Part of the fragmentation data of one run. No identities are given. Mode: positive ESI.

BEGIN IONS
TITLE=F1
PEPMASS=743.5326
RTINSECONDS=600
117.0922 100
438.2927 90
175.1333 75
496.8356 74
496.3366 65
737.5009 64
389.2490 63
525.3568 63
447.2937 59
467.3133 59
157.1250 55
563.3754 52
380.2489 51
233.1758 50
END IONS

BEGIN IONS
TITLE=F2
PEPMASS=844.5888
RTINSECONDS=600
844.5891 100
679.4641 6
447.2923 5
389.2517 5
563.3768 5
233.1752 4
621.4195 4
505.3404 4
337.1072 4
117.0910 4
737.5096 3
157.1210 3
186.1243 3
795.5464 3
END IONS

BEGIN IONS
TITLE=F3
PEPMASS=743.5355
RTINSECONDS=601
438.2926 100
117.0919 99
467.3092 92
496.3309 86
447.2964 86
409.2679 79
175.1339 60
563.3801 59
438.7900 58
737.5054 56
525.3531 52
554.3739 51
621.4313 50
186.1236 48
END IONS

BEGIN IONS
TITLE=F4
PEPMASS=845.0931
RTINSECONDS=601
845.0889 100
843.5783 10
447.2974 5
563.3818 4
175.1342 4
186.1252 4
621.4198 4
679.4627 3
389.2549 3
157.1044 3
505.3330 3
233.1746 3
117.0904 3
737.5027 3
END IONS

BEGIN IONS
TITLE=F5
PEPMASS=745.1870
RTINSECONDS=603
745.1848 100
117.0916 8
447.2967 8
175.1329 7
467.3079 7
496.3349 6
438.2942 6
409.2672 5
554.3754 5
621.4189 4
389.2547 4
496.8264 4
737.4984 4
525.8599 4
END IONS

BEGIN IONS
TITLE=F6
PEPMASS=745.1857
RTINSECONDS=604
745.1855 100
438.2915 7
409.2719 7
117.0920 6
496.3340 5
467.3145 5
447.2951 5
496.8351 4
554.3721 4
380.2481 4
525.3547 4
389.2544 4
175.1346 4
737.5110 4
END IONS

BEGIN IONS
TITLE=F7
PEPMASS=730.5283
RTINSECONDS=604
117.0919 100
108.0866 79
175.1342 54
233.1749 44
137.1070 42
166.1288 31
679.4622 30
505.3369 28
87.0458 23
621.4216 23
195.1498 23
157.1233 22
563.3833 21
447.2955 20
END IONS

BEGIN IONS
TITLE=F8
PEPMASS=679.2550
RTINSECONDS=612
365.1378 100
337.1066 42
366.1406 23
338.1086 9
END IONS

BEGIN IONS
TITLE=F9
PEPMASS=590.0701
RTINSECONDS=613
590.0697 100
203.0944 4
563.3875 4
249.0607 4
447.2917 4
313.2014 3
505.3342 3
247.0513 3
389.2535 3
365.1528 3
337.1089 2
409.2699 2
155.0798 2
331.2092 2
END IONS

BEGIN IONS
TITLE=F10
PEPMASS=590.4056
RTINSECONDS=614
590.4043 100
174.0751 5
203.0927 5
389.2498 4
251.0619 3
447.2975 3
232.1164 3
233.1141 3
505.3461 2
209.0307 2
481.2258 2
307.1074 2
409.2698 2
337.1075 2
END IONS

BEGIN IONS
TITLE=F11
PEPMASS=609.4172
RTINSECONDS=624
609.4174 100
447.2940 5
438.2929 4
117.0915 4
203.0939 4
389.2488 4
563.3784 4
232.1131 3
174.0730 3
505.3348 3
261.1318 3
467.8185 2
249.0684 2
503.3195 2
END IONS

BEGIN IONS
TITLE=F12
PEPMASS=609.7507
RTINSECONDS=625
609.7512 100
447.2958 4
389.2515 4
563.3763 3
505.3419 3
496.3299 3
409.2668 3
203.0926 3
438.2891 2
467.3137 2
249.0581 2
117.0908 2
175.1305 2
506.3464 2
END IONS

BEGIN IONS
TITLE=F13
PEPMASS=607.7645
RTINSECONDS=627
447.2941 100
389.2525 67
505.3383 62
467.3123 59
563.3819 53
438.2911 52
117.0925 51
496.8377 43
380.2457 42
174.0732 41
175.1334 41
409.2721 40
203.0930 36
313.1980 32
END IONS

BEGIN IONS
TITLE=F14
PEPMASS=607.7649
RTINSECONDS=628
447.2956 100
505.3366 98
389.2526 59
117.0916 57
174.0725 56
409.2684 53
563.3809 49
232.1138 46
380.2492 45
438.2926 43
467.3089 41
155.0789 35
203.0926 34
261.1334 28
END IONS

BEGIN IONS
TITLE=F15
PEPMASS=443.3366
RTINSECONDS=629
443.3359 100
389.1740 6
315.0971 5
259.0354 4
441.3199 4
352.8340 4
END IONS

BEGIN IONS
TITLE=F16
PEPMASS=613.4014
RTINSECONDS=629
610.0855 100
610.4219 52
609.7521 44
610.7543 17
611.0896 7
209.0316 6
563.3788 6
505.3362 6
232.1165 5
365.1487 5
307.1005 5
423.1922 5
END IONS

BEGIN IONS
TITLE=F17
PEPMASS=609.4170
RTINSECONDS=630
609.4174 100
447.2960 4
505.3378 3
203.0939 3
174.0722 3
117.0914 2
409.2716 2
115.0748 2
389.2556 2
496.3370 2
563.3821 2
249.0675 2
232.1123 2
365.1467 2
END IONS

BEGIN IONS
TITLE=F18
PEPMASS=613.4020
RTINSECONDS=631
610.0840 100
610.4218 55
609.7523 48
610.7570 17
174.0717 7
611.0951 7
249.0645 7
563.3782 6
209.0337 5
251.0580 5
203.0943 4
423.1903 4
609.4185 4
233.1132 4
END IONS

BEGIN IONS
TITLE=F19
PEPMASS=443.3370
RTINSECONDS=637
443.3354 100
389.1701 9
315.0979 5
END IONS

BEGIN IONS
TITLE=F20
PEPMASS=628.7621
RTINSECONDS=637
628.7650 100
447.2941 7
505.3384 4
117.0924 4
389.2551 4
157.1042 4
621.4250 4
409.2699 3
563.3822 3
467.3116 3
174.0733 3
175.1333 2
525.3507 2
215.1476 2
END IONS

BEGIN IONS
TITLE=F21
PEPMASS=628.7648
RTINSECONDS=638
628.7645 100
621.4188 6
447.2921 5
563.3768 5
389.2522 5
117.0916 4
115.0764 3
505.3367 3
496.3322 3
438.2952 3
203.0928 3
467.3102 3
506.3372 3
175.1324 3
END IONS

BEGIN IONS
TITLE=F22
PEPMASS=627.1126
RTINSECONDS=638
624.0369 100
447.2952 18
505.3402 15
625.0421 14
389.2523 14
117.0910 11
621.4193 10
623.0323 10
409.2708 9
542.0104 9
186.1256 8
560.0209 8
174.0705 8
175.1328 8
END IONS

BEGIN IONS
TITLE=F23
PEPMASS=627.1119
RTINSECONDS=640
624.0355 100
447.2942 20
505.3358 19
621.4235 19
467.3102 17
389.2518 15
563.3743 14
438.2919 14
117.0910 14
380.2485 13
203.0925 12
623.0372 12
625.0350 11
174.0729 11
END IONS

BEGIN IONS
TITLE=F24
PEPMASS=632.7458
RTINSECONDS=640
629.4330 100
629.1013 58
629.7689 56
630.1014 18
630.4354 7
628.7741 5
563.3751 5
249.0600 4
203.0939 4
247.0500 4
END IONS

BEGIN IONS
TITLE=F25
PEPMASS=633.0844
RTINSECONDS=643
629.7678 100
629.4333 98
630.1028 58
629.1006 18
630.4394 17
621.4181 16
563.3811 15
307.1070 13
505.3365 11
174.0739 9
249.0632 9
203.0914 7
305.0899 7
539.2723 6
END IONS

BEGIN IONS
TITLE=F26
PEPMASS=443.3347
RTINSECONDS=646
443.3357 100
179.0682 9
389.1714 7
315.0979 6
259.0319 5
441.3551 3
105.0346 3
END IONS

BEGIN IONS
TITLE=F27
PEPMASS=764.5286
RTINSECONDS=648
764.5341 100
467.3098 17
496.3343 14
438.2903 13
525.3574 12
447.2944 11
409.2627 10
117.0918 9
554.3771 9
380.2434 9
583.3921 8
737.5056 8
563.3795 8
232.1110 7
END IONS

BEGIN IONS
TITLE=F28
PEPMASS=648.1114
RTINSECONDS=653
648.1118 100
337.1057 34
447.2957 10
389.2523 8
621.4199 7
409.2682 7
505.3365 6
563.3788 5
117.0904 5
467.3119 5
380.2490 5
338.1066 4
175.1341 4
438.2903 4
END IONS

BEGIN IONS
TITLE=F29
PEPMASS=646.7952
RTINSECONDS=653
337.1070 100
447.2936 64
505.3349 56
389.2528 48
563.3797 41
409.2692 37
621.4222 36
467.3117 31
438.2932 30
117.0910 30
175.1336 23
371.2451 20
186.1257 19
380.2489 18
END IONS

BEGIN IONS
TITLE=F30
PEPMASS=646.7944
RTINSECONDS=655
337.1039 100
447.2936 85
505.3346 82
389.2544 64
621.4239 61
563.3823 58
380.2506 51
409.2688 48
467.3125 48
117.0909 46
438.2922 42
175.1336 34
496.3333 32
186.1249 31
END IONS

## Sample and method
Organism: Homo sapiens
Acquired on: maXis
Preparation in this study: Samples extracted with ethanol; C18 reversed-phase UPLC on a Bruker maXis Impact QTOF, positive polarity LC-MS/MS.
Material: oral cavity swab
Clinical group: healthy late preterm infant
Method: C18 RP-UPLC maXis Impact positive mode
